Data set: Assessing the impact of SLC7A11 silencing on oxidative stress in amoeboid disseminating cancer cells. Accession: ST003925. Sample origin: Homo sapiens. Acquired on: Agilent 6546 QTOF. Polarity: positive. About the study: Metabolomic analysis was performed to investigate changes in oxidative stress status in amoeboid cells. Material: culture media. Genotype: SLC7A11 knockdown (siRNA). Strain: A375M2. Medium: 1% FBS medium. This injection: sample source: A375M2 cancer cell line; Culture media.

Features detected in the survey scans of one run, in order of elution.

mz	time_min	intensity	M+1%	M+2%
245.148	3.70	1.5e4	-	-
398.121	3.70	8.4e3	-	-
200.973	3.70	7.9e3	-	-
239.104	3.72	1.7e4	-	-
551.110	3.72	1.0e4	27	-
510.256	3.72	8.0e3	31	-
257.976	3.74	1.7e4	16	-
427.184	3.74	1.5e4	-	-
235.995	3.74	8.1e3	-	-
300.190	3.75	2.4e4	18	-
267.143	3.75	1.3e4	18	-
124.075	3.77	2.6e4	-	-
449.166	3.77	1.6e4	26	-
262.127	3.77	1.6e4	15	-
170.080	3.77	9.8e3	-	-
302.118	3.77	6.4e3	-	-
241.153	3.79	7.0e3	-	-
242.984	3.79	6.7e3	-	-
106.064	3.79	5.6e3	-	-
261.087	3.80	9.5e3	-	-
169.057	3.80	6.5e3	-	-
132.986	3.82	3.6e4	-	-
266.029	3.82	2.3e4	12	-
376.027	3.82	1.5e4	26	-
383.113	3.84	3.5e4	14	-
219.025	3.84	3.0e4	9	10
405.090	3.84	1.9e4	18	-
212.973	3.84	1.8e4	10	-
175.118	3.84	1.4e4	-	-
244.048	3.84	1.1e4	-	-
389.112	3.84	7.3e3	38	-
156.032	3.85	3.7e4	8	-
320.130	3.85	1.0e4	-	-
346.017	3.85	8.7e3	-	-
302.053	3.85	7.9e3	21	-
205.067	3.85	7.4e3	-	-
156.041	3.85	6.3e3	-	-
353.977	3.85	6.3e3	-	-
463.048	3.85	5.9e3	-	-
140.067	3.87	1.8e4	-	-
